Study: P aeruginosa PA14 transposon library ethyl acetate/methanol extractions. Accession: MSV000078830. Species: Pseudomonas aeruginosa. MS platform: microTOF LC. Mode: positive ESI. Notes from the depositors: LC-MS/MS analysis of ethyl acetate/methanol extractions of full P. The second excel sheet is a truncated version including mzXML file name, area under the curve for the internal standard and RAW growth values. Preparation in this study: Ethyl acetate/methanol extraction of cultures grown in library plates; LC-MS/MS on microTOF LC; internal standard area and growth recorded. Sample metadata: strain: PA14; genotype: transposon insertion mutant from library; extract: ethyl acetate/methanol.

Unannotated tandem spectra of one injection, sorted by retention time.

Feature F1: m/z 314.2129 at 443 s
Peak: 118.088 / 6; Peak: 146.060 / 21; Peak: 147.073 / 9; Peak: 159.069 / 9; Peak: 160.069 / 6; Peak: 162.059 / 7; Peak: 174.055 / 12; Peak: 175.062 / 39; Peak: 176.074 / 5; Peak: 186.053 / 13; Peak: 188.071 / 25; Peak: 189.073 / 11; Peak: 190.091 / 4; Peak: 192.065 / 7; Peak: 197.079 / 8; Peak: 199.098 / 5; Peak: 200.104 / 6; Peak: 213.135 / 5; Peak: 216.107 / 5; Peak: 228.138 / 6; Peak: 247.127 / 5; Peak: 312.194 / 8; Peak: 312.332 / 12; Peak: 314.216 / 100

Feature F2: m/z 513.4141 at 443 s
Peak: 97.102 / 4; Peak: 101.061 / 5; Peak: 122.097 / 6; Peak: 130.083 / 3; Peak: 150.101 / 4; Peak: 165.977 / 4; Peak: 172.118 / 3; Peak: 211.087 / 10; Peak: 218.197 / 3; Peak: 250.112 / 5; Peak: 260.166 / 4; Peak: 286.183 / 3; Peak: 335.305 / 5; Peak: 381.360 / 3; Peak: 387.208 / 4; Peak: 391.270 / 3; Peak: 402.213 / 3; Peak: 441.343 / 2; Peak: 468.393 / 3; Peak: 471.106 / 5; Peak: 483.360 / 5; Peak: 484.336 / 5; Peak: 510.317 / 3; Peak: 510.548 / 3; Peak: 510.783 / 2; Peak: 511.394 / 5; Peak: 513.412 / 100

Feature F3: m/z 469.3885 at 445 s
Peak: 116.053 / 3; Peak: 124.077 / 3; Peak: 137.141 / 2; Peak: 151.149 / 2; Peak: 172.118 / 21; Peak: 211.100 / 3; Peak: 217.106 / 3; Peak: 258.221 / 3; Peak: 270.324 / 3; Peak: 287.091 / 2; Peak: 287.177 / 4; Peak: 328.303 / 3; Peak: 339.272 / 2; Peak: 367.307 / 2; Peak: 368.353 / 2; Peak: 374.298 / 3; Peak: 408.256 / 2; Peak: 439.337 / 5; Peak: 440.345 / 2; Peak: 467.362 / 2; Peak: 469.388 / 100

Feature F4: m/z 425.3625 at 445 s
Peak: 161.078 / 3; Peak: 175.153 / 2; Peak: 187.114 / 4; Peak: 217.219 / 3; Peak: 219.177 / 3; Peak: 255.065 / 3; Peak: 278.197 / 3; Peak: 365.252 / 4; Peak: 368.243 / 2; Peak: 407.291 / 3; Peak: 422.229 / 3; Peak: 422.358 / 6; Peak: 423.329 / 24; Peak: 425.359 / 100

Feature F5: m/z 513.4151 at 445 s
Peak: 69.067 / 7; Peak: 85.099 / 7; Peak: 106.074 / 5; Peak: 124.091 / 7; Peak: 130.163 / 4; Peak: 172.109 / 9; Peak: 173.114 / 7; Peak: 185.132 / 6; Peak: 205.196 / 8; Peak: 211.086 / 6; Peak: 247.849 / 6; Peak: 259.153 / 5; Peak: 260.160 / 4; Peak: 261.261 / 5; Peak: 302.288 / 4; Peak: 342.226 / 5; Peak: 346.247 / 4; Peak: 390.274 / 5; Peak: 391.257 / 6; Peak: 409.352 / 4; Peak: 471.100 / 4; Peak: 475.399 / 5; Peak: 495.484 / 4; Peak: 497.474 / 5; Peak: 498.464 / 5; Peak: 511.412 / 14; Peak: 511.758 / 4; Peak: 513.412 / 100

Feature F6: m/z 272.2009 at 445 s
Peak: 130.061 / 4; Peak: 146.059 / 3; Peak: 147.067 / 3; Peak: 159.068 / 31; Peak: 160.075 / 7; Peak: 172.103 / 3; Peak: 173.080 / 3; Peak: 175.062 / 11; Peak: 184.077 / 24; Peak: 185.085 / 8; Peak: 186.088 / 7; Peak: 187.094 / 4; Peak: 189.073 / 3; Peak: 198.087 / 3; Peak: 208.101 / 3; Peak: 254.231 / 3; Peak: 270.188 / 45; Peak: 272.201 / 100

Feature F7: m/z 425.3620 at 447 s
Peak: 407.296 / 20; Peak: 408.309 / 5; Peak: 423.323 / 100

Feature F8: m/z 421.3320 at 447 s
Peak: 84.079 / 30; Peak: 85.099 / 30; Peak: 149.022 / 100; Peak: 161.094 / 19; Peak: 169.062 / 23; Peak: 199.151 / 19; Peak: 284.278 / 19; Peak: 289.102 / 20; Peak: 295.181 / 18; Peak: 298.179 / 20; Peak: 317.388 / 30; Peak: 321.148 / 15; Peak: 335.198 / 28; Peak: 376.272 / 22; Peak: 391.268 / 24; Peak: 396.378 / 20; Peak: 407.291 / 54; Peak: 408.294 / 27; Peak: 419.280 / 17

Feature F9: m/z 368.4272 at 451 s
Peak: 199.970 / 26; Peak: 215.165 / 62; Peak: 279.739 / 44; Peak: 284.294 / 100; Peak: 302.331 / 24; Peak: 325.328 / 35; Peak: 366.283 / 19

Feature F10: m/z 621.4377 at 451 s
Peak: 80.026 / 6; Peak: 108.079 / 8; Peak: 129.060 / 11; Peak: 232.139 / 7; Peak: 234.154 / 7; Peak: 235.140 / 6; Peak: 258.158 / 6; Peak: 260.169 / 6; Peak: 284.192 / 6; Peak: 286.179 / 12; Peak: 288.203 / 6; Peak: 296.178 / 7; Peak: 299.114 / 7; Peak: 319.229 / 7; Peak: 337.090 / 9; Peak: 357.158 / 6; Peak: 393.186 / 6; Peak: 469.301 / 6; Peak: 495.295 / 16; Peak: 496.301 / 18; Peak: 505.280 / 6; Peak: 506.276 / 15; Peak: 521.258 / 6; Peak: 577.463 / 6; Peak: 583.317 / 11; Peak: 607.115 / 9; Peak: 619.400 / 11; Peak: 621.430 / 100

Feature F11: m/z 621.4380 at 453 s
Peak: 129.060 / 6; Peak: 151.070 / 5; Peak: 197.070 / 5; Peak: 205.150 / 6; Peak: 225.201 / 5; Peak: 231.131 / 6; Peak: 286.184 / 5; Peak: 295.193 / 5; Peak: 319.140 / 4; Peak: 340.365 / 6; Peak: 355.283 / 7; Peak: 382.368 / 4; Peak: 445.328 / 4; Peak: 493.382 / 4; Peak: 495.278 / 4; Peak: 573.347 / 5; Peak: 583.618 / 4; Peak: 618.478 / 4; Peak: 619.439 / 10; Peak: 621.436 / 100

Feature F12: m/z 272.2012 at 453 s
Peak: 158.051 / 5; Peak: 158.187 / 4; Peak: 159.066 / 33; Peak: 160.064 / 10; Peak: 162.050 / 5; Peak: 172.076 / 12; Peak: 173.075 / 5; Peak: 175.070 / 10; Peak: 184.074 / 24; Peak: 185.077 / 14; Peak: 186.095 / 7; Peak: 187.053 / 4; Peak: 188.075 / 5; Peak: 198.082 / 5; Peak: 200.106 / 4; Peak: 202.085 / 5; Peak: 214.111 / 4; Peak: 270.186 / 33; Peak: 272.200 / 100

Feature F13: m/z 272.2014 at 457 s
Peak: 159.069 / 46; Peak: 161.054 / 13; Peak: 167.070 / 11; Peak: 168.080 / 28; Peak: 172.077 / 62; Peak: 173.084 / 13; Peak: 175.059 / 10; Peak: 183.073 / 12; Peak: 184.075 / 68; Peak: 184.170 / 12; Peak: 185.081 / 20; Peak: 187.066 / 9; Peak: 188.075 / 10; Peak: 199.110 / 13; Peak: 200.069 / 7; Peak: 201.171 / 12; Peak: 202.085 / 9; Peak: 216.139 / 10; Peak: 256.175 / 7; Peak: 270.185 / 100

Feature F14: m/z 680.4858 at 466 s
Peak: 147.116 / 9; Peak: 172.134 / 5; Peak: 222.112 / 7; Peak: 363.169 / 15; Peak: 383.149 / 11; Peak: 384.139 / 6; Peak: 385.164 / 5; Peak: 419.236 / 13; Peak: 439.199 / 35; Peak: 440.205 / 25; Peak: 441.221 / 4; Peak: 495.263 / 100; Peak: 496.263 / 25; Peak: 497.255 / 5; Peak: 549.246 / 7; Peak: 551.324 / 62; Peak: 552.320 / 22; Peak: 607.387 / 46; Peak: 607.524 / 6; Peak: 608.392 / 21; Peak: 609.395 / 6; Peak: 663.442 / 12; Peak: 664.452 / 9; Peak: 665.454 / 7; Peak: 677.389 / 4; Peak: 678.430 / 6

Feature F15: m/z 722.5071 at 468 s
Peak: 161.078 / 7; Peak: 251.040 / 6; Peak: 369.234 / 10; Peak: 383.144 / 11; Peak: 419.225 / 5; Peak: 439.204 / 19; Peak: 440.221 / 6; Peak: 443.287 / 8; Peak: 450.956 / 5; Peak: 495.268 / 65; Peak: 496.264 / 22; Peak: 497.287 / 5; Peak: 551.329 / 74; Peak: 552.353 / 13; Peak: 553.333 / 16; Peak: 603.871 / 7; Peak: 607.391 / 47; Peak: 608.387 / 12; Peak: 608.642 / 5; Peak: 663.447 / 17; Peak: 664.455 / 5; Peak: 685.440 / 100; Peak: 686.434 / 18

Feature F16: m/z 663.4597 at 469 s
Peak: 307.112 / 6; Peak: 327.078 / 10; Peak: 328.083 / 5; Peak: 383.139 / 31; Peak: 384.146 / 7; Peak: 439.205 / 59; Peak: 440.205 / 14; Peak: 495.268 / 100; Peak: 496.269 / 27; Peak: 551.332 / 79; Peak: 552.333 / 31; Peak: 607.396 / 30; Peak: 608.393 / 17; Peak: 663.460 / 7

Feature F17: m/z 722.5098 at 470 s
Peak: 251.041 / 10; Peak: 307.107 / 6; Peak: 313.327 / 6; Peak: 327.074 / 9; Peak: 361.245 / 8; Peak: 384.151 / 11; Peak: 439.205 / 52; Peak: 440.215 / 16; Peak: 441.211 / 9; Peak: 495.270 / 82; Peak: 496.262 / 24; Peak: 497.287 / 7; Peak: 551.331 / 75; Peak: 552.331 / 18; Peak: 607.398 / 61; Peak: 608.401 / 22; Peak: 663.457 / 27; Peak: 664.458 / 8; Peak: 665.460 / 7; Peak: 685.441 / 100; Peak: 686.464 / 15; Peak: 687.578 / 4

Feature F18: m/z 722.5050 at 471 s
Peak: 211.093 / 7; Peak: 266.274 / 7; Peak: 307.104 / 5; Peak: 364.184 / 6; Peak: 384.157 / 5; Peak: 439.208 / 36; Peak: 440.192 / 9; Peak: 493.954 / 8; Peak: 495.270 / 81; Peak: 496.276 / 38; Peak: 497.274 / 5; Peak: 500.021 / 10; Peak: 551.333 / 37; Peak: 552.338 / 25; Peak: 607.396 / 56; Peak: 608.400 / 15; Peak: 663.459 / 23; Peak: 664.475 / 10; Peak: 665.440 / 6; Peak: 685.443 / 100; Peak: 686.449 / 15

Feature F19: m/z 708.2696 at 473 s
Peak: 299.033 / 8; Peak: 333.065 / 14; Peak: 334.065 / 8; Peak: 383.134 / 10; Peak: 384.093 / 10; Peak: 415.113 / 8; Peak: 416.127 / 9; Peak: 433.120 / 9; Peak: 439.209 / 12; Peak: 481.146 / 8; Peak: 495.263 / 9; Peak: 517.183 / 7; Peak: 551.331 / 20; Peak: 552.350 / 8; Peak: 607.393 / 10; Peak: 608.402 / 8; Peak: 651.213 / 11; Peak: 652.207 / 8; Peak: 653.208 / 11; Peak: 663.456 / 10; Peak: 665.668 / 7; Peak: 667.247 / 100; Peak: 668.245 / 48; Peak: 669.234 / 46; Peak: 670.241 / 17; Peak: 672.973 / 11; Peak: 675.439 / 11; Peak: 685.258 / 18

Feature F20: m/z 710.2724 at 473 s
Peak: 281.098 / 9; Peak: 333.045 / 17; Peak: 335.067 / 10; Peak: 361.055 / 10; Peak: 383.084 / 10; Peak: 384.080 / 13; Peak: 385.080 / 9; Peak: 415.107 / 9; Peak: 417.102 / 14; Peak: 433.119 / 19; Peak: 439.210 / 20; Peak: 440.211 / 9; Peak: 461.078 / 12; Peak: 495.269 / 41; Peak: 551.331 / 34; Peak: 552.337 / 11; Peak: 557.091 / 8; Peak: 607.392 / 24; Peak: 651.213 / 13; Peak: 653.198 / 11; Peak: 663.454 / 12; Peak: 667.249 / 100; Peak: 668.241 / 32; Peak: 669.238 / 62; Peak: 670.236 / 22; Peak: 675.191 / 12; Peak: 685.252 / 28; Peak: 687.269 / 12

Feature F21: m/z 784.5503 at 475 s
Peak: 122.097 / 100; Peak: 123.094 / 14; Peak: 124.089 / 9; Peak: 439.201 / 6; Peak: 496.263 / 5; Peak: 551.328 / 11; Peak: 607.389 / 5

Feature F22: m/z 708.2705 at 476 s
Peak: 279.129 / 9; Peak: 333.026 / 9; Peak: 335.024 / 10; Peak: 345.049 / 12; Peak: 383.128 / 11; Peak: 385.133 / 11; Peak: 399.087 / 9; Peak: 439.195 / 29; Peak: 440.215 / 15; Peak: 441.222 / 10; Peak: 458.212 / 11; Peak: 495.262 / 58; Peak: 496.261 / 37; Peak: 551.327 / 47; Peak: 552.337 / 25; Peak: 553.327 / 20; Peak: 607.391 / 57; Peak: 608.398 / 50; Peak: 609.397 / 11; Peak: 637.179 / 11; Peak: 651.221 / 12; Peak: 652.214 / 14; Peak: 663.457 / 39; Peak: 664.441 / 16; Peak: 667.235 / 100; Peak: 668.258 / 28; Peak: 669.235 / 35; Peak: 670.245 / 15

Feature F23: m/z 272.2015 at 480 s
Peak: 146.059 / 15; Peak: 158.059 / 8; Peak: 159.066 / 50; Peak: 171.107 / 12; Peak: 172.076 / 42; Peak: 175.060 / 20; Peak: 184.074 / 25; Peak: 185.090 / 21; Peak: 186.094 / 11; Peak: 188.058 / 14; Peak: 198.095 / 8; Peak: 212.148 / 8; Peak: 270.188 / 52; Peak: 272.199 / 100

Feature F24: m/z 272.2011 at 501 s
Peak: 123.077 / 8; Peak: 158.162 / 6; Peak: 159.068 / 15; Peak: 160.067 / 25; Peak: 168.076 / 6; Peak: 169.086 / 6; Peak: 172.075 / 10; Peak: 173.063 / 5; Peak: 175.063 / 10; Peak: 176.078 / 5; Peak: 183.073 / 6; Peak: 184.074 / 31; Peak: 185.085 / 11; Peak: 188.074 / 8; Peak: 196.077 / 5; Peak: 198.063 / 6; Peak: 199.118 / 6; Peak: 270.182 / 31; Peak: 272.199 / 100

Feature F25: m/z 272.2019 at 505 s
Peak: 140.173 / 3; Peak: 159.067 / 40; Peak: 160.069 / 5; Peak: 161.078 / 5; Peak: 168.081 / 4; Peak: 169.087 / 5; Peak: 172.077 / 20; Peak: 173.080 / 4; Peak: 175.082 / 3; Peak: 184.076 / 26; Peak: 185.082 / 21; Peak: 186.093 / 13; Peak: 189.116 / 3; Peak: 192.931 / 3; Peak: 198.082 / 3; Peak: 212.123 / 4; Peak: 214.120 / 3; Peak: 223.851 / 3; Peak: 231.131 / 3; Peak: 269.149 / 5; Peak: 270.185 / 33; Peak: 272.199 / 100

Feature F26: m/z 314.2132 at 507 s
Peak: 130.068 / 25; Peak: 146.059 / 25; Peak: 147.047 / 34; Peak: 158.059 / 22; Peak: 159.068 / 59; Peak: 170.066 / 47; Peak: 172.084 / 23; Peak: 174.056 / 40; Peak: 175.062 / 100; Peak: 184.092 / 27; Peak: 185.088 / 34; Peak: 186.052 / 32; Peak: 187.071 / 22; Peak: 188.075 / 23; Peak: 189.068 / 39; Peak: 192.064 / 30; Peak: 199.061 / 26; Peak: 212.110 / 45; Peak: 226.081 / 22; Peak: 231.131 / 28; Peak: 239.136 / 26; Peak: 298.223 / 26; Peak: 312.188 / 59; Peak: 312.355 / 22

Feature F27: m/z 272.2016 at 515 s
Peak: 146.064 / 9; Peak: 158.067 / 5; Peak: 159.065 / 25; Peak: 160.071 / 14; Peak: 167.070 / 8; Peak: 168.082 / 7; Peak: 172.077 / 13; Peak: 173.072 / 7; Peak: 175.065 / 5; Peak: 180.084 / 6; Peak: 183.065 / 8; Peak: 183.842 / 5; Peak: 184.073 / 20; Peak: 185.082 / 21; Peak: 186.087 / 11; Peak: 188.066 / 7; Peak: 256.155 / 9; Peak: 259.143 / 7; Peak: 270.185 / 33; Peak: 272.202 / 100
